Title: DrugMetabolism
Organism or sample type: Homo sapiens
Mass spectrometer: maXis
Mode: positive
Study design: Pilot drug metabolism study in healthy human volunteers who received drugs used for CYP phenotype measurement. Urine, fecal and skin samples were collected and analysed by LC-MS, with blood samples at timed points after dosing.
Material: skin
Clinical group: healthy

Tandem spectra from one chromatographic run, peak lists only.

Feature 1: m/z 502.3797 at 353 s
115.072[14]
115.108[92]
117.088[100]
173.152[45]
175.131[73]
233.177[22]
440.362[14]
479.353[20]
499.400[34]
500.378[13]

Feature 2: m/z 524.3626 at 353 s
185.133[2]
214.156[2]
272.194[1]
277.219[2]
439.351[1]
521.391[2]
521.419[2]
522.384[1]
522.594[9]
524.362[100]

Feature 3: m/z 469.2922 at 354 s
79.050[3]
81.061[2]
121.064[2]
125.089[2]
136.122[2]
237.112[2]
450.343[2]
466.341[4]
467.351[21]
469.294[100]

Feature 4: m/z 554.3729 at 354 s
155.102[5]
239.233[5]
277.212[10]
550.633[10]
551.321[19]
551.415[6]
551.631[75]
552.332[9]
552.634[19]
554.374[100]

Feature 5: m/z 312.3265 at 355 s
123.073[2]
139.970[2]
149.056[19]
171.975[2]
179.102[2]
185.921[2]
284.301[2]
293.220[2]
310.340[2]
312.326[100]

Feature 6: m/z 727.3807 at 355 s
108.083[6]
175.130[6]
195.143[5]
337.104[100]
338.109[26]
724.469[29]
724.543[5]
724.967[28]
725.472[17]
725.560[8]

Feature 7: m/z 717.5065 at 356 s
117.089[86]
186.124[81]
215.144[100]
244.164[57]
273.187[57]
302.209[54]
447.296[48]
715.463[52]
715.523[58]
717.515[62]

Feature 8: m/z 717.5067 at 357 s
117.087[48]
186.122[83]
215.142[74]
244.166[48]
447.294[49]
505.330[45]
563.375[47]
715.471[100]
715.532[48]
715.977[71]

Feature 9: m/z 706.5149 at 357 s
108.081[33]
115.071[29]
117.088[57]
137.104[31]
175.131[74]
204.153[61]
233.174[89]
365.133[100]
702.959[66]
703.462[63]

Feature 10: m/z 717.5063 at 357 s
117.088[72]
157.101[44]
175.131[67]
185.115[44]
186.125[75]
244.165[100]
273.187[50]
389.250[48]
715.469[87]
715.974[50]

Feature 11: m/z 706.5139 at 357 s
108.081[65]
117.087[60]
137.104[37]
175.131[84]
204.154[33]
233.175[56]
365.137[100]
702.953[58]
703.460[35]
703.535[44]

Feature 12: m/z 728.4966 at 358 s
117.087[4]
166.124[4]
186.124[5]
244.171[3]
724.970[7]
725.485[3]
725.528[5]
725.987[4]
726.011[4]
728.496[100]

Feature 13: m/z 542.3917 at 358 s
81.026[71]
115.109[83]
117.088[52]
173.151[100]
174.156[19]
175.135[22]
185.133[83]
214.155[65]
231.196[40]
243.176[17]

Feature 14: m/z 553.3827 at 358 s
81.026[1]
117.089[1]
173.156[2]
214.150[1]
277.214[1]
296.333[1]
550.628[35]
551.404[1]
551.633[13]
553.383[100]

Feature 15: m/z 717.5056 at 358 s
117.088[74]
157.100[67]
175.132[48]
185.115[57]
186.123[66]
215.143[100]
273.185[46]
447.291[48]
505.331[47]
715.528[77]

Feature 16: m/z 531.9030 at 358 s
115.070[12]
115.108[24]
117.088[100]
118.090[9]
173.152[23]
174.157[9]
175.133[38]
233.176[18]
291.218[10]
529.275[26]

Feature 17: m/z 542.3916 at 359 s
81.026[84]
115.108[70]
117.087[38]
173.152[100]
175.133[25]
185.134[66]
214.155[59]
231.194[37]
233.173[13]
429.281[13]

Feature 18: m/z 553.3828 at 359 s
115.108[1]
185.134[1]
298.349[1]
471.367[2]
550.629[16]
551.406[1]
551.632[7]
553.382[100]

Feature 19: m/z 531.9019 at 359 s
101.092[6]
115.108[46]
117.088[100]
173.153[21]
175.131[54]
233.174[18]
291.223[7]
349.263[5]
529.277[29]
530.285[5]

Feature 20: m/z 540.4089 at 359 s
81.026[67]
115.108[68]
117.087[43]
173.152[100]
185.133[85]
214.155[64]
282.278[83]
299.305[44]
537.536[53]
538.541[35]

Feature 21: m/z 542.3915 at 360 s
81.026[72]
101.091[15]
115.108[84]
117.088[42]
173.151[100]
175.131[19]
185.133[58]
214.153[46]
231.196[22]
243.176[18]

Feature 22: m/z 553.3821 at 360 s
81.027[1]
115.109[1]
471.369[1]
550.421[1]
550.522[1]
550.630[23]
551.403[1]
551.632[9]
553.381[100]

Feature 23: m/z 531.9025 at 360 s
115.109[35]
117.087[100]
173.151[27]
174.150[7]
175.130[41]
233.175[19]
234.167[7]
291.217[9]
529.277[17]
530.280[7]

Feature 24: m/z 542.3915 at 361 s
81.026[48]
115.108[67]
117.087[35]
173.152[100]
175.132[15]
185.133[57]
214.154[56]
231.193[44]
233.171[13]
243.175[25]

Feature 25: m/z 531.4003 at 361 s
99.075[8]
115.108[52]
117.087[100]
118.089[7]
173.151[43]
175.133[60]
176.132[7]
233.175[27]
291.213[11]
529.280[12]

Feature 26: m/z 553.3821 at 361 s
81.026[1]
115.107[2]
185.134[1]
471.368[2]
516.476[1]
550.629[26]
551.399[1]
551.423[1]
551.635[12]
553.383[100]

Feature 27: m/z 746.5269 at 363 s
117.087[72]
186.122[54]
215.142[82]
244.165[65]
302.211[46]
389.254[41]
505.336[38]
621.422[28]
680.459[31]
744.842[100]

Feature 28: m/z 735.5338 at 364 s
99.077[46]
117.088[84]
137.104[42]
157.120[41]
175.132[100]
204.152[80]
233.176[70]
262.202[31]
291.217[41]
733.506[31]

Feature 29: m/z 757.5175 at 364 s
115.070[3]
445.236[3]
753.540[2]
754.490[4]
754.542[4]
755.046[3]
755.499[4]
755.568[4]
755.611[4]
757.517[100]

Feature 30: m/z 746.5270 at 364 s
117.088[63]
175.131[68]
186.123[67]
215.145[54]
233.176[50]
244.164[69]
273.190[56]
302.210[48]
505.331[31]
744.840[100]

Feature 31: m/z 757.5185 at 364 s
115.070[2]
117.086[4]
186.123[2]
445.231[3]
447.300[4]
505.336[2]
755.038[5]
755.497[3]
755.544[6]
757.521[100]

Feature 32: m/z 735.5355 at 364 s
108.081[86]
117.088[69]
137.105[75]
157.119[45]
166.127[59]
175.132[100]
204.151[44]
233.175[86]
262.195[48]
291.215[34]

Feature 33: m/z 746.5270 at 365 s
117.087[65]
186.122[91]
215.146[70]
233.177[48]
244.164[100]
273.185[80]
389.257[52]
447.291[46]
505.331[56]
744.840[84]

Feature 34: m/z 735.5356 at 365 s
108.082[37]
115.072[27]
117.087[53]
137.103[29]
166.126[38]
175.130[100]
204.153[68]
233.174[77]
262.196[36]
291.215[31]

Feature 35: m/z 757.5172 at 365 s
115.071[1]
117.087[2]
175.127[2]
331.211[1]
337.108[2]
754.024[2]
755.044[4]
755.539[5]
755.595[3]
757.517[100]

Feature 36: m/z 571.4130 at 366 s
81.026[37]
115.107[100]
117.088[44]
173.152[51]
185.131[55]
214.156[58]
231.191[36]
243.176[21]
337.107[21]
371.253[29]

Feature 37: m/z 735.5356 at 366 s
99.076[25]
108.082[41]
117.087[72]
137.105[57]
157.121[37]
166.126[27]
175.131[53]
195.147[31]
204.152[52]
233.175[100]

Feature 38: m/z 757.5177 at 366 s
117.086[2]
166.129[2]
186.124[2]
302.205[2]
337.103[3]
753.555[2]
754.550[2]
755.030[2]
755.539[5]
757.518[100]

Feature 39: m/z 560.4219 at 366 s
99.075[8]
115.107[59]
117.087[100]
173.152[38]
175.132[40]
231.155[8]
233.171[26]
349.259[12]
557.435[14]
558.441[9]

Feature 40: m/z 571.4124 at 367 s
81.026[73]
115.107[94]
117.088[44]
173.151[100]
175.131[25]
185.133[47]
214.155[89]
231.196[40]
243.173[25]
429.287[19]

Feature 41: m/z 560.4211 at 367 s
99.075[5]
115.073[8]
115.107[48]
117.088[100]
118.093[11]
173.152[42]
175.131[49]
233.174[18]
291.221[10]
349.257[5]

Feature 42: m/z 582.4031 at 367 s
117.087[1]
173.150[1]
243.175[1]
429.279[1]
505.311[2]
558.015[1]
579.493[1]
579.933[1]
580.450[1]
582.403[100]

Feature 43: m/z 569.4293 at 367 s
81.026[42]
115.108[61]
117.088[34]
173.152[100]
175.133[15]
185.132[55]
214.154[57]
231.194[24]
243.175[31]
429.282[19]

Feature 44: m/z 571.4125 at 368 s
81.026[53]
115.108[90]
117.087[37]
173.151[100]
175.130[14]
185.134[56]
214.154[54]
231.195[40]
243.176[28]
289.235[15]

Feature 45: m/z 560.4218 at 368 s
99.077[7]
101.092[6]
115.073[9]
115.108[52]
117.087[100]
173.152[35]
175.131[56]
176.136[8]
233.175[25]
291.216[7]

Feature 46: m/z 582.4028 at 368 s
115.108[1]
173.152[2]
214.149[1]
231.197[1]
301.211[1]
574.924[1]
579.426[1]
579.924[1]
582.403[100]

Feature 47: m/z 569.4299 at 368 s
81.026[45]
115.108[51]
117.088[36]
173.151[100]
175.132[16]
185.132[58]
214.155[53]
231.195[23]
243.178[27]
429.283[16]

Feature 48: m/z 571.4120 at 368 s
81.026[63]
115.108[84]
117.088[34]
173.152[100]
175.129[14]
185.133[72]
214.155[86]
231.195[31]
243.177[32]
429.285[14]

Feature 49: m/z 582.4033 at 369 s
81.025[1]
115.108[2]
173.152[2]
185.133[1]
214.154[2]
243.177[1]
561.503[1]
579.927[1]
580.421[1]
582.404[100]

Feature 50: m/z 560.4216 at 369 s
99.075[7]
101.091[12]
115.107[48]
117.087[100]
118.090[7]
173.151[33]
175.131[51]
233.173[28]
234.179[6]
291.217[11]

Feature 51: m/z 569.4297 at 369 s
81.026[44]
115.108[82]
117.088[44]
173.153[100]
175.130[25]
185.132[59]
214.154[74]
231.194[29]
233.175[15]
243.175[29]

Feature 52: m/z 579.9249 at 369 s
81.026[24]
115.107[54]
173.152[59]
214.157[40]
243.177[27]
243.211[27]
260.238[42]
300.291[23]
542.491[24]
560.501[100]

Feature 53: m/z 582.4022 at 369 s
115.108[1]
117.086[1]
173.152[2]
185.132[1]
214.155[1]
561.505[1]
579.921[1]
580.430[1]
580.461[1]
582.403[100]

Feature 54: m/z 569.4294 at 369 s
81.026[58]
115.108[74]
117.088[36]
173.152[100]
175.131[20]
185.133[60]
214.154[55]
231.195[32]
243.176[27]
371.239[17]

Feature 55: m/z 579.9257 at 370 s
115.110[35]
173.153[59]
185.135[39]
214.153[69]
243.208[43]
260.238[54]
267.158[24]
560.500[100]
577.426[31]
579.927[26]

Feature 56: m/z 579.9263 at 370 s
81.027[44]
115.108[58]
173.153[100]
185.130[45]
214.155[95]
243.174[42]
260.234[76]
337.108[63]
560.495[89]
561.504[50]

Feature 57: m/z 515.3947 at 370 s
83.081[6]
89.056[6]
141.098[6]
173.079[14]
186.122[6]
299.254[6]
459.297[9]
512.413[11]
513.341[6]
515.391[100]

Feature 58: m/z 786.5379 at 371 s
337.098[7]
365.134[17]
445.230[9]
783.544[11]
783.597[11]
783.878[23]
784.213[18]
784.558[10]
784.871[6]
786.542[100]

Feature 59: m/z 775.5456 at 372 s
117.086[77]
175.133[59]
185.113[55]
186.122[100]
215.144[99]
244.165[99]
273.188[100]
331.224[61]
337.103[78]
505.337[47]

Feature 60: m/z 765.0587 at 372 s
108.081[73]
115.072[33]
117.088[100]
137.104[31]
157.120[29]
166.126[37]
175.131[60]
204.153[31]
233.177[72]
291.217[42]

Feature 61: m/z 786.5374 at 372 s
233.173[3]
365.140[11]
750.590[6]
783.538[15]
783.583[5]
783.875[10]
784.077[4]
784.220[8]
784.546[6]
786.538[100]

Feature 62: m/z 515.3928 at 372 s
163.116[9]
261.146[12]
272.263[7]
496.476[16]
497.476[8]
512.402[11]
512.435[8]
513.342[8]
513.406[7]
515.394[100]

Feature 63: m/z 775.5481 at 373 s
117.088[49]
157.121[41]
186.123[95]
215.144[100]
244.165[89]
273.184[45]
302.206[51]
389.250[44]
447.289[56]
505.336[55]

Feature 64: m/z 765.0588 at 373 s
99.076[24]
108.081[41]
115.071[22]
117.088[70]
137.103[43]
157.121[18]
175.131[100]
204.153[26]
233.175[50]
262.198[32]

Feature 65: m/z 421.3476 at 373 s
127.146[25]
149.021[70]
180.987[59]
217.156[56]
293.167[15]
311.129[21]
321.145[16]
365.137[17]
367.191[15]
421.350[100]

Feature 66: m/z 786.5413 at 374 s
175.130[3]
215.146[2]
365.138[8]
366.140[2]
783.540[7]
783.863[4]
784.061[3]
784.207[5]
784.560[8]
786.539[100]

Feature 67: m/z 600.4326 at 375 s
81.027[61]
101.092[25]
115.108[78]
117.088[62]
173.151[95]
175.129[40]
185.134[88]
214.154[100]
231.196[59]
243.173[31]

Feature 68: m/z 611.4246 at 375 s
117.086[1]
243.174[2]
262.250[2]
267.157[2]
423.364[32]
424.364[15]
425.374[2]
608.940[2]
609.492[2]
611.425[100]

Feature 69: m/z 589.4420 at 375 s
115.069[10]
115.108[68]
117.087[100]
145.120[11]
173.152[26]
175.131[57]
233.174[45]
515.392[9]
558.022[10]
586.049[18]

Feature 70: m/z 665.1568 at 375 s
108.081[38]
115.074[32]
117.087[85]
137.105[37]
175.131[86]
661.354[90]
662.362[100]
663.363[46]
663.456[36]
663.520[31]

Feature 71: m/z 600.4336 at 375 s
81.026[54]
115.108[86]
117.087[45]
173.152[100]
175.131[17]
185.133[62]
214.154[65]
231.193[38]
233.175[15]
243.176[33]

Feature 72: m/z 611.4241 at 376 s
115.110[2]
185.132[2]
243.176[1]
272.194[1]
423.360[2]
424.367[1]
608.950[1]
609.448[1]
609.482[1]
611.424[100]

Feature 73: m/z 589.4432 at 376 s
99.076[12]
115.071[10]
115.109[64]
117.087[100]
118.090[11]
173.151[41]
174.150[16]
175.131[70]
203.160[9]
233.174[30]

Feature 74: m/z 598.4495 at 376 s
81.026[45]
115.108[53]
117.087[31]
173.152[100]
185.133[70]
214.153[49]
231.194[29]
243.176[40]
272.197[18]
515.398[23]

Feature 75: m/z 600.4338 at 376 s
81.027[52]
115.108[74]
117.088[27]
173.152[100]
185.133[68]
214.155[73]
231.195[28]
243.175[32]
272.199[17]
289.237[14]

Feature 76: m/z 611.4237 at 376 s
81.026[1]
115.108[1]
173.152[1]
175.131[1]
214.154[1]
243.176[1]
425.376[1]
608.943[1]
609.447[1]
611.424[100]

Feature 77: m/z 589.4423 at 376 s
101.092[10]
115.071[7]
115.108[67]
117.088[100]
173.153[43]
174.148[8]
175.132[64]
176.134[8]
233.175[29]
291.214[13]

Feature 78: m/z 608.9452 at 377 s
81.026[77]
101.091[48]
115.110[74]
173.150[100]
174.156[34]
214.154[90]
231.198[44]
243.177[77]
606.466[27]
608.945[60]

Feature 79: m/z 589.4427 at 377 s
101.092[8]
115.072[9]
115.108[51]
117.087[100]
118.091[7]
173.151[37]
175.131[67]
176.133[7]
233.174[33]
291.216[10]

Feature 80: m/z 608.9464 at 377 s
101.092[27]
115.110[100]
173.153[58]
185.135[51]
214.156[96]
243.173[25]
272.200[31]
425.382[26]
605.472[25]
608.941[87]

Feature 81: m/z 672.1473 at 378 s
99.075[46]
108.082[66]
117.087[100]
137.106[74]
166.129[32]
175.130[45]
186.121[55]
233.169[50]
244.168[41]
563.381[43]

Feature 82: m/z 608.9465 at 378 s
115.109[62]
117.088[45]
173.152[70]
185.131[33]
214.154[65]
231.191[42]
243.175[64]
272.197[67]
600.428[51]
608.943[100]

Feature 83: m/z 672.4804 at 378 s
87.038[32]
99.077[30]
108.082[66]
115.072[54]
117.087[100]
166.127[32]
175.135[40]
195.148[36]
233.172[59]
447.292[31]

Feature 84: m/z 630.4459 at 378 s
81.026[42]
115.108[83]
116.113[27]
117.090[37]
173.153[90]
214.157[26]
231.198[32]
272.196[46]
627.478[100]
628.487[28]

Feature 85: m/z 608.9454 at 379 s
81.027[29]
115.109[100]
117.086[28]
173.151[68]
185.132[55]
214.153[75]
243.172[43]
272.200[30]
301.216[24]
608.943[81]

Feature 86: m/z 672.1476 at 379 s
81.026[56]
108.082[96]
117.089[86]
137.104[100]
166.123[86]
175.129[69]
195.146[80]
215.149[73]
233.177[52]
273.192[57]

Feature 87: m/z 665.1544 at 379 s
99.075[39]
108.081[63]
115.073[20]
117.087[100]
137.104[31]
166.124[45]
175.131[89]
233.176[44]
662.361[22]
663.466[29]

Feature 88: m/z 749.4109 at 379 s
108.078[3]
175.129[4]
408.358[3]
669.517[4]
670.511[3]
745.186[4]
745.515[12]
745.847[9]
746.171[3]
749.408[100]

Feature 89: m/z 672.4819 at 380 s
99.076[40]
108.082[68]
117.087[92]
137.102[53]
166.125[46]
175.132[100]
186.124[33]
195.147[48]
215.148[41]
233.174[48]

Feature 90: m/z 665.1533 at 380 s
87.040[15]
99.075[34]
108.082[45]
115.072[19]
117.088[100]
137.104[25]
166.126[15]
175.131[74]
233.175[39]
663.459[45]

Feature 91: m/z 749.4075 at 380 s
117.087[8]
175.137[5]
186.119[7]
233.172[7]
745.178[5]
745.509[25]
745.831[8]
746.175[4]
746.503[6]
749.409[100]

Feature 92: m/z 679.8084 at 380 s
157.121[5]
247.824[5]
337.104[31]
338.109[9]
365.136[100]
366.139[27]
409.263[10]
447.291[10]
496.332[7]
603.444[13]

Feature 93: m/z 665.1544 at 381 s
108.082[56]
117.087[100]
137.104[57]
166.124[38]
175.131[69]
233.174[52]
291.215[29]
495.267[30]
607.391[29]
663.455[63]

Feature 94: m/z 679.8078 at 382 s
186.125[7]
337.104[43]
338.108[8]
365.135[100]
366.141[30]
367.146[7]
438.289[6]
467.307[9]
603.443[8]
677.471[6]

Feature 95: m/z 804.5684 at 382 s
115.071[39]
117.088[100]
175.130[51]
186.123[50]
215.144[48]
233.178[40]
244.166[63]
273.184[51]
389.253[47]
505.336[42]

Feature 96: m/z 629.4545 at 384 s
81.025[38]
115.108[66]
117.088[48]
173.153[100]
175.130[22]
185.132[58]
214.153[37]
231.195[34]
243.175[44]
369.258[14]

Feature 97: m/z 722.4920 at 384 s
439.202[9]
495.267[25]
496.269[9]
551.329[32]
552.330[13]
607.392[47]
608.395[19]
663.455[100]
664.457[53]
685.433[17]

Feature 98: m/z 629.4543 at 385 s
81.026[52]
115.108[85]
117.087[37]
173.151[100]
185.131[45]
214.155[75]
231.194[24]
233.173[16]
243.174[32]
429.280[17]

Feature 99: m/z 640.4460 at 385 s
173.150[3]
175.130[1]
185.135[1]
214.155[2]
301.218[1]
637.528[1]
637.967[2]
638.464[2]
638.510[1]
640.445[100]

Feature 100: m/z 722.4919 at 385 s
439.203[9]
495.266[20]
551.330[29]
552.329[12]
607.392[45]
608.396[20]
663.454[100]
664.457[50]
665.464[9]
685.435[13]

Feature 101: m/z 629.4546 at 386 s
81.026[50]
115.108[86]
117.087[35]
173.151[100]
175.130[19]
185.133[54]
214.154[84]
231.195[35]
243.175[43]
272.198[25]

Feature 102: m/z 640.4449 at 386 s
115.107[2]
173.153[1]
185.134[2]
214.155[1]
231.195[1]
243.177[1]
272.198[1]
637.965[3]
638.467[2]
640.444[100]

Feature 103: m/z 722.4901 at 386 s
439.205[9]
495.266[19]
551.328[30]
552.334[10]
607.391[43]
608.394[17]
663.454[100]
664.457[50]
665.459[10]
685.436[13]

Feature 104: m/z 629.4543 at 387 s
81.026[40]
115.108[73]
117.088[34]
173.152[82]
175.131[21]
185.133[61]
214.154[100]
231.195[29]
243.175[38]
272.196[19]

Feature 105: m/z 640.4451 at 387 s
81.028[1]
115.108[2]
173.151[2]
214.151[2]
243.178[1]
272.196[1]
325.196[1]
637.966[2]
638.468[3]
640.444[100]

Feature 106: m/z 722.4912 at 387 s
439.205[9]
495.267[18]
551.329[26]
552.330[10]
607.391[40]
608.395[19]
663.453[100]
664.457[50]
665.460[8]
685.435[11]

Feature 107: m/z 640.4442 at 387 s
115.108[2]
173.152[2]
185.132[1]
214.154[2]
231.193[1]
243.176[1]
301.218[1]
637.965[3]
638.470[3]
640.444[100]

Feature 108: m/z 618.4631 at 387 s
101.091[10]
115.071[12]
115.108[70]
117.087[100]
173.151[59]
175.131[54]
233.174[42]
291.217[15]
477.993[9]
540.008[27]

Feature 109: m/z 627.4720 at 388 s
81.026[46]
115.107[62]
117.088[26]
173.152[100]
185.132[53]
214.154[59]
231.195[38]
243.177[28]
272.199[24]
624.030[18]

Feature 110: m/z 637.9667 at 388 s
115.108[51]
173.152[85]
174.157[22]
185.136[28]
214.155[39]
243.175[48]
272.202[28]
272.695[20]
301.220[33]
637.966[100]

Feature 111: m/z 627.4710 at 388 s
81.026[48]
115.108[65]
117.088[29]
173.152[100]
185.133[82]
214.155[93]
231.194[39]
243.176[57]
272.198[27]
624.034[26]

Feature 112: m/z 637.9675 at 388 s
115.109[36]
117.088[27]
173.152[50]
185.135[38]
214.154[58]
243.177[32]
272.196[20]
272.696[16]
629.455[22]
637.971[100]

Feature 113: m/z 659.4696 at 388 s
115.106[16]
117.089[16]
173.151[42]
175.131[14]
439.209[31]
495.266[96]
496.272[21]
551.328[82]
607.392[100]
608.391[16]

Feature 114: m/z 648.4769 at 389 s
101.092[3]
108.079[3]
115.107[9]
117.087[11]
173.150[9]
175.131[12]
233.178[4]
337.105[100]
338.109[17]
349.256[3]

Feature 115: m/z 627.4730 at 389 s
81.026[51]
115.108[89]
117.087[37]
173.151[97]
175.131[28]
185.133[73]
214.154[100]
231.195[42]
243.176[45]
624.035[24]

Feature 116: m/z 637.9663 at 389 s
115.108[78]
117.087[36]
173.151[79]
185.133[63]
214.153[58]
231.195[51]
243.176[100]
272.197[30]
337.104[38]
637.968[83]

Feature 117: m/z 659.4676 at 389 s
115.108[42]
173.150[50]
411.358[24]
412.367[31]
439.203[34]
495.266[88]
551.329[74]
552.335[31]
607.390[100]
608.390[37]

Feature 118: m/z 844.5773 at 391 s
117.087[6]
233.172[7]
365.139[7]
841.101[5]
841.579[15]
841.638[5]
841.913[29]
842.246[21]
842.588[18]
844.579[100]
